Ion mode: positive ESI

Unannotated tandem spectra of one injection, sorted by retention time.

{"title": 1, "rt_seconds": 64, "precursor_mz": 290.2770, "peakList": [[88.0795, 100], [242.2556, 69], [118.0906, 14], [243.2592, 13], [136.0654, 7]]}

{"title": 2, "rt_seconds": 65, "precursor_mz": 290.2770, "peakList": [[88.0796, 100], [242.2555, 70], [118.0906, 13], [243.2584, 11], [136.0665, 8], [91.0577, 5], [74.0634, 4]]}

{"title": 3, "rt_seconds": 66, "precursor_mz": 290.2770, "peakList": [[88.0798, 100], [242.2550, 83], [91.0578, 29], [118.0915, 21], [119.0897, 15], [136.0661, 12], [128.0648, 12], [103.0541, 10], [115.0578, 9], [105.0718, 9], [131.0897, 7], [77.0420, 7], [121.0822, 7], [117.0755, 7], [89.0824, 6], [243.2558, 6], [93.0742, 6], [94.0689, 6], [129.0716, 6], [120.0797, 6], [148.1170, 5], [141.0730, 5], [107.0530, 5], [106.0692, 5], [179.0909, 5], [79.0572, 4]]}

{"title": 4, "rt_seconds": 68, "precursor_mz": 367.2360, "peakList": [[91.0582, 100], [129.0739, 84], [105.0740, 72], [141.0755, 53], [167.0904, 51], [117.0738, 47], [155.0896, 46], [131.0900, 42], [143.0896, 40], [181.1079, 37], [128.0666, 37], [165.0755, 33], [169.1062, 31], [115.0589, 29], [153.0755, 28], [166.0813, 24], [145.1060, 23], [103.0592, 23], [142.0815, 22], [183.1209, 22], [79.0584, 20], [179.0919, 20], [157.1067, 20], [168.0975, 19], [119.0895, 17], [195.1214, 16], [154.0837, 15], [93.0743, 15]]}

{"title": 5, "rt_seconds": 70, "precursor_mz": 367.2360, "peakList": [[91.0581, 100], [129.0743, 73], [105.0742, 68], [167.0909, 53], [155.0907, 53], [141.0744, 50], [131.0902, 48], [117.0744, 45], [128.0664, 40], [143.0898, 37], [115.0587, 35], [181.1065, 35], [169.1063, 31], [153.0750, 28], [165.0749, 28], [79.0580, 25], [142.0815, 23], [77.0423, 22], [179.0918, 21], [145.1059, 21], [154.0819, 20], [157.1053, 20], [103.0581, 19], [166.0821, 18], [195.1225, 18], [93.0736, 16], [168.0977, 16], [183.1220, 14]]}

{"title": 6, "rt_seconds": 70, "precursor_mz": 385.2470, "peakList": [[129.0743, 100], [91.0583, 92], [117.0747, 86], [131.0897, 71], [128.0670, 52], [97.1050, 45], [105.0747, 45], [115.0583, 40], [141.0744, 40], [155.0913, 37], [167.0916, 32], [143.0914, 31], [157.1063, 29], [79.0585, 27], [165.0740, 26], [145.1059, 25], [153.0756, 24], [77.0422, 22], [169.1073, 21], [81.0743, 19], [119.0908, 19], [181.1077, 18], [93.0740, 18], [171.1227, 17], [145.0684, 14], [142.0813, 14], [132.0957, 13], [179.0926, 13]]}

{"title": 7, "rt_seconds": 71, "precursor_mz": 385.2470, "peakList": [[129.0742, 100], [91.0585, 86], [117.0743, 79], [131.0900, 69], [105.0736, 52], [97.1046, 42], [128.0664, 38], [143.0907, 36], [115.0590, 35], [155.0902, 33], [141.0755, 32], [167.0913, 28], [81.0745, 27], [157.1067, 24], [79.0579, 24], [181.1063, 22], [165.0744, 22], [133.0688, 21], [145.1063, 21], [153.0771, 20], [119.0909, 18], [93.0739, 18], [154.0820, 16], [145.0694, 16], [130.0786, 16], [169.1066, 16], [95.0903, 15], [171.1229, 15]]}

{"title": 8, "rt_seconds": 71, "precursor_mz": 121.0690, "peakList": [[77.0417, 100], [91.0589, 36], [103.0575, 32], [107.0552, 14], [80.0515, 12], [94.0709, 12], [65.0394, 12], [68.0336, 8], [102.0505, 7], [79.0628, 7], [107.0740, 5], [98.1286, 4]]}

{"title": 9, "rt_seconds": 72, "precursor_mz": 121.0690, "peakList": [[77.0424, 100], [91.0590, 30], [106.0598, 14], [65.0435, 12], [94.0575, 12], [102.0537, 10], [103.0536, 8], [93.0699, 8], [78.0409, 7], [81.9149, 4], [92.0673, 4], [110.0597, 4]]}

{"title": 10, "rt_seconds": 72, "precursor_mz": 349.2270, "peakList": [[155.0901, 100], [167.0906, 87], [141.0749, 71], [129.0742, 71], [165.0755, 54], [181.1061, 53], [128.0664, 52], [169.1062, 42], [91.0579, 41], [153.0758, 41], [143.0903, 37], [179.0918, 37], [115.0582, 34], [166.0822, 33], [117.0732, 32], [105.0733, 29], [183.1233, 29], [195.1230, 29], [193.1053, 27], [154.0822, 26], [209.1388, 26], [168.0971, 25], [207.1231, 25], [131.0901, 22], [156.0966, 22], [157.1058, 20], [205.1088, 19], [223.1552, 19]]}

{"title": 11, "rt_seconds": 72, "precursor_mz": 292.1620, "peakList": [[120.0854, 100], [103.0585, 22], [91.0589, 17], [130.0702, 14], [113.0381, 11], [119.0868, 10], [105.0751, 8], [77.0430, 7], [121.0723, 6], [128.0647, 6], [93.0732, 6], [167.0709, 5], [182.1206, 5], [205.1065, 4], [79.0603, 4], [222.1328, 4], [143.0883, 4]]}

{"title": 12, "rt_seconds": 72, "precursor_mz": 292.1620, "peakList": [[120.0852, 100], [103.0585, 31], [91.0582, 19], [130.0703, 18], [85.0434, 8], [121.0868, 8], [119.0854, 7], [77.0424, 6], [105.0749, 6], [113.0402, 5], [93.0715, 5], [131.0779, 4]]}

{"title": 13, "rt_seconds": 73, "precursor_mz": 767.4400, "peakList": [[185.1337, 100], [136.0797, 40], [140.1120, 36], [115.0907, 25], [226.1242, 20], [70.0695, 17], [86.1003, 14], [84.0475, 8], [247.1154, 8], [91.0592, 8], [227.1129, 6], [550.3982, 6], [102.0580, 6], [296.1724, 5], [119.0542, 5], [186.1393, 5], [195.1222, 5], [141.1127, 5], [249.1677, 5], [544.3122, 5], [605.3707, 5], [246.1324, 4], [139.1293, 4], [604.3396, 4]]}

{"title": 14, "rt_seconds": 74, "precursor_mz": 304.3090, "peakList": [[91.0582, 100], [136.0669, 26], [212.2440, 12], [92.0614, 6], [119.0406, 4]]}

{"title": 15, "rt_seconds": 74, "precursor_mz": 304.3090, "peakList": [[91.0582, 100], [136.0668, 49], [212.2437, 13], [92.0605, 6], [119.0391, 5]]}

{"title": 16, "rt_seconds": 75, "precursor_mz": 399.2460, "peakList": [[399.2456, 100], [119.0881, 24], [142.0798, 22], [168.1028, 22], [171.0878, 19], [155.0910, 19], [157.0985, 19], [91.0545, 18], [154.0823, 18], [96.0866, 18], [86.0616, 17], [165.0771, 16], [142.1230, 14], [170.0611, 14], [159.1233, 13], [100.0420, 13], [210.0782, 13], [138.0422, 13], [180.0982, 13], [187.1234, 13], [147.0545, 12], [97.0812, 12], [127.1331, 12], [211.1463, 12], [128.0677, 12], [271.0669, 12], [79.0587, 11], [120.0832, 11]]}

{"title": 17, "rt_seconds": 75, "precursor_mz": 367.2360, "peakList": [[129.0741, 100], [91.0591, 97], [105.0740, 71], [128.0654, 60], [117.0745, 57], [141.0747, 52], [155.0912, 49], [131.0910, 48], [143.0899, 48], [115.0578, 40], [167.0919, 39], [181.1078, 36], [157.1072, 33], [79.0585, 32], [209.1405, 30], [169.1064, 27], [153.0742, 26], [142.0797, 26], [103.0583, 25], [93.0732, 24], [165.0755, 24], [145.1077, 23], [171.1213, 22], [156.0957, 21], [154.0823, 21], [168.0982, 20], [195.1225, 20], [77.0439, 19]]}

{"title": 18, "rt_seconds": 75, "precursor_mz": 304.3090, "peakList": [[91.0583, 100], [136.0665, 45], [212.2433, 12], [119.0390, 8], [92.0623, 7], [137.0699, 4]]}

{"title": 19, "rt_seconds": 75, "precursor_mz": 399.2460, "peakList": [[399.2449, 100], [107.0549, 34], [142.0774, 30], [155.0929, 27], [129.1077, 27], [129.0775, 26], [130.0803, 25], [145.1015, 21], [156.0958, 20], [135.0850, 20], [157.1028, 18], [164.0875, 17], [203.0637, 17], [169.0997, 15], [116.0690, 14], [187.1260, 14], [131.0558, 14], [146.0663, 13], [252.1881, 13], [153.0738, 12], [144.0874, 12], [113.0646, 12], [81.0721, 12], [151.0121, 12], [171.0870, 12], [117.0716, 11], [143.0911, 11], [191.1130, 11]]}

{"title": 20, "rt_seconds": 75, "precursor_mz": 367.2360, "peakList": [[129.0737, 100], [91.0583, 72], [105.0744, 52], [117.0747, 49], [128.0671, 43], [155.0898, 41], [131.0900, 38], [143.0881, 37], [141.0752, 33], [167.0912, 32], [115.0583, 31], [165.0753, 24], [153.0753, 23], [181.1082, 22], [77.0424, 21], [103.0576, 19], [130.0777, 19], [79.0584, 18], [142.0814, 18], [157.1046, 18], [93.0757, 18], [145.1063, 17], [179.0919, 17], [171.1231, 17], [156.0992, 15], [195.1224, 14], [116.0634, 14], [119.0509, 14]]}

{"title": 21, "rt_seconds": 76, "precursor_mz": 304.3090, "peakList": [[91.0582, 100], [136.0668, 28], [212.2432, 16], [92.0612, 7], [199.1170, 5], [120.0833, 4]]}

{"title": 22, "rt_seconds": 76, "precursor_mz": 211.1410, "peakList": [[126.0352, 100], [87.0109, 71], [70.0686, 53], [211.1387, 38], [69.0012, 36], [91.0584, 30], [98.0414, 27], [98.0647, 25], [79.0580, 24], [154.0777, 24], [81.0375, 23], [77.0438, 19], [128.0671, 14], [153.0742, 14], [138.1323, 14], [86.1001, 13], [113.0273, 13], [115.0556, 13], [81.0741, 13], [183.1445, 10], [65.0426, 10], [108.0689, 10], [105.0755, 9], [95.0546, 9], [140.0607, 9], [165.0775, 9], [67.0593, 8], [105.0413, 8]]}

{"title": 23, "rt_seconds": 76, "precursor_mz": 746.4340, "peakList": [[115.0904, 100], [226.1257, 86], [136.0804, 81], [70.0688, 58], [84.0478, 51], [102.0585, 38], [249.1656, 37], [254.2574, 30], [211.1402, 27], [182.1207, 26], [86.1003, 23], [389.1913, 23], [231.1065, 21], [169.1371, 19], [247.1154, 19], [198.1280, 18], [620.3323, 16], [253.1658, 14], [183.1190, 14], [136.1159, 13], [523.2737, 12], [233.1360, 11], [384.2790, 11], [129.0695, 11], [237.2284, 11], [91.0579, 10], [250.1714, 10], [161.0905, 10]]}

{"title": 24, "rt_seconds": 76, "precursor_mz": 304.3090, "peakList": [[91.0582, 100], [136.0666, 21], [120.0845, 10], [137.1119, 9], [207.8858, 6], [212.2457, 5], [119.0783, 5], [130.0713, 5], [152.0648, 5], [118.0683, 4]]}

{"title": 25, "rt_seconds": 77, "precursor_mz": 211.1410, "peakList": [[70.0689, 100], [126.0361, 98], [211.1413, 90], [98.0631, 64], [87.0123, 64], [86.1005, 60], [154.0788, 50], [138.1335, 49], [69.0008, 45], [98.0446, 36], [141.0766, 29], [96.9666, 29], [67.0576, 29], [128.0668, 26], [77.0423, 26], [95.0531, 25], [140.0590, 25], [91.0578, 24], [95.0169, 22], [129.0716, 20], [81.0367, 20], [105.0702, 20], [152.0700, 18], [69.0719, 18], [153.0710, 18], [97.0281, 18], [113.0290, 16], [81.0776, 16]]}

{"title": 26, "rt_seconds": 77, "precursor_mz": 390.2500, "peakList": [[132.0856, 100], [188.1497, 69], [120.0852, 52], [105.0739, 24], [130.0684, 20], [117.0663, 16], [231.1550, 15], [91.0592, 9], [189.1532, 9], [277.1633, 8], [115.0580, 7], [118.0715, 6], [131.0767, 6], [133.0889, 6], [103.0591, 6], [119.0777, 5], [144.0861, 5], [143.0888, 5], [159.1078, 4]]}

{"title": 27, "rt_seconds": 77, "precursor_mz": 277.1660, "peakList": [[133.9166, 100], [150.9188, 71], [149.9131, 61], [132.9080, 55], [167.9229, 51], [91.0589, 42], [130.0701, 33], [205.0827, 31], [115.0591, 31], [151.9267, 30], [103.0546, 30], [105.0766, 23], [123.0468, 20], [120.0872, 20], [118.0720, 20], [134.9138, 20], [168.9299, 18], [178.0840, 18], [257.9984, 17], [132.0897, 17], [107.0506, 16], [119.0548, 15], [117.0610, 15], [180.9188, 14], [146.0668, 14], [169.9478, 14], [81.0710, 13], [116.0534, 13]]}

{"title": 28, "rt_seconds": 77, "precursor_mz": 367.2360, "peakList": [[129.0741, 100], [105.0739, 93], [91.0582, 90], [167.0904, 72], [143.0907, 66], [131.0898, 62], [117.0739, 62], [115.0585, 58], [128.0667, 57], [155.0899, 56], [141.0737, 53], [181.1075, 39], [142.0815, 39], [165.0748, 35], [169.1051, 34], [153.0747, 29], [77.0434, 28], [157.1068, 27], [130.0796, 25], [179.0913, 25], [166.0811, 25], [154.0799, 23], [119.0924, 23], [183.1232, 22], [145.1058, 22], [170.1104, 21], [93.0731, 21], [171.1226, 20]]}

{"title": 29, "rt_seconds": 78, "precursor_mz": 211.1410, "peakList": [[98.0636, 100], [70.0690, 98], [126.0366, 45], [138.1311, 41], [81.0370, 36], [211.1429, 33], [154.0815, 32], [91.0558, 31], [79.0538, 31], [109.0813, 31], [128.0636, 28], [153.0746, 28], [113.0282, 26], [155.0980, 26], [96.9668, 26], [105.0679, 26], [129.0767, 24], [86.1013, 23], [127.0564, 23], [69.0004, 18], [115.0609, 16], [93.0749, 16], [80.0507, 15], [98.0396, 15], [155.1626, 15], [185.1063, 15], [108.0723, 13], [114.0529, 13]]}

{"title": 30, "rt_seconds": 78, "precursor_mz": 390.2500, "peakList": [[132.0856, 100], [188.1494, 62], [120.0849, 43], [105.0744, 21], [130.0698, 18], [117.0604, 10], [91.0576, 10], [277.1645, 10], [189.1532, 9], [231.1555, 9], [117.0733, 9], [115.0568, 9], [103.0566, 8], [131.0770, 8], [133.0888, 8], [118.0695, 6], [143.0875, 6], [121.0879, 6], [129.0744, 5], [159.1083, 4]]}

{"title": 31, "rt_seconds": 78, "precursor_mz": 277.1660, "peakList": [[132.9073, 100], [133.9158, 63], [149.9102, 62], [117.0658, 39], [150.9182, 35], [151.9277, 31], [192.0890, 24], [130.0710, 23], [149.1063, 18], [195.9238, 17], [120.0848, 17], [92.0610, 16], [91.0592, 16], [118.0681, 16], [107.0554, 15], [218.0968, 13], [167.9231, 13], [105.0707, 12], [172.1250, 12], [129.0731, 12], [201.0571, 11], [132.0842, 11], [100.0794, 10], [154.0886, 10], [156.1415, 10], [131.9217, 10], [147.0924, 10], [108.0853, 10]]}

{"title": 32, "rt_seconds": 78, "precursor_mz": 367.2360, "peakList": [[129.0744, 100], [91.0578, 92], [105.0746, 84], [131.0896, 54], [117.0734, 51], [155.0896, 51], [128.0659, 49], [141.0752, 48], [167.0912, 47], [143.0896, 43], [181.1067, 40], [165.0760, 39], [115.0571, 38], [145.1045, 33], [169.1070, 30], [142.0817, 30], [193.1049, 29], [79.0580, 29], [153.0765, 28], [154.0818, 25], [179.0907, 23], [168.0959, 19], [93.0739, 18], [77.0418, 18], [195.1228, 18], [130.0798, 18], [180.0990, 18], [166.0819, 17]]}

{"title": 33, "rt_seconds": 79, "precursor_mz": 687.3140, "peakList": [[303.0764, 100], [407.2298, 40], [687.3133, 25], [669.3044, 18], [409.2436, 9], [408.2312, 9], [301.0641, 8], [304.0803, 6], [670.3066, 4], [521.1751, 4]]}

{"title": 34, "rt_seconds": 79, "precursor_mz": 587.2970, "peakList": [[587.2941, 100], [407.2266, 38], [409.2467, 25], [203.0603, 16], [388.1032, 14], [410.2485, 9], [259.1000, 9], [389.1057, 8], [421.1534, 7], [408.2319, 7], [313.1830, 6], [411.2581, 6], [291.0037, 6], [390.1061, 5], [213.0992, 5], [363.2007, 5], [243.1025, 4], [389.2243, 3], [241.0888, 3], [315.1916, 3], [406.1046, 3], [391.2335, 3], [217.1309, 3], [551.2825, 3], [185.0464, 3], [569.2770, 2], [95.0882, 2], [228.1156, 2]]}

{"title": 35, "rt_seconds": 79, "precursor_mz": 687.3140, "peakList": [[303.0777, 100], [407.2299, 49], [687.3141, 28], [669.3005, 20], [409.2426, 15], [301.0610, 14], [408.2314, 9], [304.0816, 6], [670.3074, 5], [521.1731, 5], [185.0483, 4], [391.2350, 4]]}

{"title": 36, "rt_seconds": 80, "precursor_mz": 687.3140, "peakList": [[407.2295, 100], [303.0772, 92], [185.0472, 22], [141.0198, 21], [408.2340, 18], [569.2848, 17], [409.2431, 12], [669.2990, 10], [389.2175, 10], [363.2060, 9], [687.3158, 8], [304.0813, 8], [391.2340, 6], [301.0588, 6]]}

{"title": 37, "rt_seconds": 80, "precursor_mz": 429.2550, "peakList": [[429.2522, 100], [93.0711, 36], [289.1832, 33], [91.0581, 26], [209.1073, 24], [199.0868, 23], [130.0800, 22], [291.0649, 22], [158.0881, 22], [119.0914, 21], [84.0470, 19], [86.1032, 19], [181.0711, 19], [169.1073, 18], [245.9090, 18], [331.0288, 18], [298.1270, 18], [132.0861, 17], [256.1782, 14], [70.0659, 13], [213.1092, 13], [242.1184, 13], [228.1183, 13], [276.1422, 13], [105.0708, 13], [94.0704, 13], [169.0896, 13], [171.9469, 13]]}

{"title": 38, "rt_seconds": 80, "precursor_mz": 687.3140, "peakList": [[407.2297, 100], [303.0765, 58], [185.0481, 28], [408.2326, 21], [141.0209, 20], [569.2870, 17], [687.3210, 11], [669.3027, 8], [389.2162, 7], [409.2413, 7], [391.2309, 7], [363.2057, 6], [304.0839, 5], [570.2866, 4]]}

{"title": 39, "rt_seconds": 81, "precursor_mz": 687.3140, "peakList": [[407.2295, 100], [303.0774, 29], [141.0205, 26], [408.2318, 24], [185.0475, 22], [363.2000, 6]]}

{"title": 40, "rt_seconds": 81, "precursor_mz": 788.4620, "peakList": [[199.1500, 100], [154.1284, 58], [226.1251, 42], [115.0909, 32], [70.0694, 29], [136.0800, 29], [153.1454, 15], [84.0821, 14], [198.1285, 13], [84.0479, 11], [102.0581, 10], [86.1010, 10], [246.1339, 10], [310.1893, 10], [254.2581, 8], [528.3607, 6], [311.1769, 6], [583.4256, 6], [372.1670, 6], [137.0839, 5], [227.1225, 5], [155.1280, 5], [564.4102, 5], [274.1752, 5], [745.5117, 5], [202.0946, 4], [72.0823, 4], [140.1094, 4]]}

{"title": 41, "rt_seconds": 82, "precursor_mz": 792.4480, "peakList": [[185.1337, 100], [102.0590, 71], [140.1122, 70], [84.0477, 42], [136.0815, 38], [595.3309, 19], [115.0922, 15], [254.2514, 12], [557.2736, 11], [86.1003, 11], [186.1396, 11], [226.1237, 10], [758.3994, 10], [70.0698, 10], [557.7817, 9], [482.2510, 9], [792.4469, 9], [296.1689, 8], [783.9421, 7], [139.1261, 7], [91.0590, 7], [141.1147, 7], [713.3398, 6], [72.0849, 6], [486.7405, 5], [167.1237, 5], [601.3060, 5], [558.2677, 5]]}

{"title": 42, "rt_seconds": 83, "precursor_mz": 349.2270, "peakList": [[167.0911, 100], [129.0742, 79], [155.0914, 75], [165.0760, 70], [181.1067, 66], [153.0750, 66], [141.0757, 64], [168.0977, 52], [91.0571, 49], [115.0573, 48], [117.0734, 42], [169.1085, 40], [128.0664, 40], [179.0907, 40], [166.0826, 37], [105.0733, 36], [143.0911, 32], [195.1239, 31], [209.1357, 30], [131.0915, 30], [154.0796, 29], [142.0824, 29], [157.1064, 28], [205.1044, 28], [79.0572, 25], [130.0818, 25], [156.0975, 24], [180.1030, 23]]}

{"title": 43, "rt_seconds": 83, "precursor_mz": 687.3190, "peakList": [[407.2298, 100], [303.0772, 27], [141.0210, 24], [408.2335, 20], [185.0476, 17], [569.2886, 7], [363.2041, 4]]}

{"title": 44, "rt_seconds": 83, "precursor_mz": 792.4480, "peakList": [[185.1344, 100], [140.1114, 64], [102.0593, 60], [84.0474, 34], [136.0795, 31], [226.1233, 20], [254.2554, 17], [186.1363, 17], [792.4474, 15], [70.0680, 14], [482.2424, 10], [758.3964, 10], [86.1008, 10], [595.3418, 9], [115.0919, 9], [600.8131, 9], [557.2774, 8], [557.7737, 8], [654.3779, 8], [296.1697, 7], [543.7836, 6], [671.3394, 6], [247.1113, 6], [696.9230, 6], [654.8696, 5], [722.3942, 5], [343.2151, 5], [601.8083, 5]]}

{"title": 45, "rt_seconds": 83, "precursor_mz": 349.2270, "peakList": [[155.0900, 100], [167.0910, 92], [141.0756, 83], [129.0737, 76], [91.0581, 76], [128.0667, 72], [168.0982, 66], [166.0834, 63], [181.1082, 61], [165.0744, 61], [153.0756, 59], [169.1061, 53], [117.0736, 52], [154.0807, 52], [179.0940, 48], [157.1034, 41], [131.0897, 40], [142.0805, 39], [193.1050, 38], [191.0892, 38], [209.1378, 37], [115.0595, 37], [182.1114, 35], [105.0747, 34], [195.1247, 32], [143.0884, 31], [205.1015, 31], [178.0842, 28]]}

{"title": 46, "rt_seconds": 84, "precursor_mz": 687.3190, "peakList": [[407.2298, 100], [303.0772, 29], [141.0204, 25], [569.2855, 23], [408.2317, 20], [185.0469, 18], [570.2883, 10]]}

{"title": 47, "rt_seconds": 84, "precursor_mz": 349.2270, "peakList": [[129.0748, 100], [141.0757, 96], [153.0732, 85], [91.0582, 81], [167.0914, 77], [155.0909, 69], [181.1059, 57], [128.0650, 55], [168.0998, 50], [166.0817, 48], [115.0586, 47], [165.0759, 44], [105.0727, 40], [169.1075, 35], [183.1234, 35], [143.0894, 33], [154.0826, 32], [178.0817, 31], [195.1250, 29], [156.0952, 26], [117.0728, 25], [157.1020, 25], [193.1063, 25], [182.1140, 24], [209.1364, 21], [152.0670, 21], [191.0919, 20], [179.0880, 19]]}

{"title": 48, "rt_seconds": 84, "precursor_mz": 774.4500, "peakList": [[185.1331, 100], [136.0813, 73], [140.1122, 52], [226.1252, 42], [115.0928, 33], [70.0689, 31], [86.0981, 29], [564.4164, 23], [84.0480, 18], [186.1320, 18], [167.1223, 15], [141.1121, 14], [199.1488, 12], [91.0545, 12], [231.1064, 10], [639.8452, 10], [376.2311, 10], [203.1085, 9], [137.0800, 9], [546.4028, 8], [334.6719, 8], [604.3425, 8], [135.1102, 7], [620.3329, 7], [727.5130, 7], [119.0493, 6], [514.3160, 6], [139.1298, 6]]}

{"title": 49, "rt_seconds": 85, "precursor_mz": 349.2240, "peakList": [[155.0887, 100], [129.0734, 98], [91.0571, 77], [141.0745, 77], [167.0903, 74], [165.0765, 65], [128.0659, 63], [143.0892, 43], [153.0758, 41], [181.1066, 39], [168.0971, 39], [169.1043, 35], [105.0746, 35], [166.0839, 34], [142.0798, 30], [205.1073, 30], [115.0576, 29], [195.1217, 27], [191.0867, 27], [203.0901, 27], [157.1050, 27], [117.0738, 26], [145.1050, 25], [179.0875, 25], [209.1425, 25], [182.1103, 21], [193.1082, 21], [221.1408, 21]]}

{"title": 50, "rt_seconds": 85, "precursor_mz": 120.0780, "peakList": [[77.0417, 100], [103.0573, 60], [91.0579, 49], [118.0686, 8], [78.0404, 6], [93.0719, 5], [93.0598, 5], [80.0585, 5]]}

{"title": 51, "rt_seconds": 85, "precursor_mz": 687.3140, "peakList": [[569.2863, 100], [407.2318, 35], [570.2906, 29], [303.0775, 28], [389.2159, 18], [141.0213, 16], [203.0593, 13], [185.0472, 11], [408.2338, 9], [391.2317, 5], [363.2013, 4], [669.3032, 4]]}
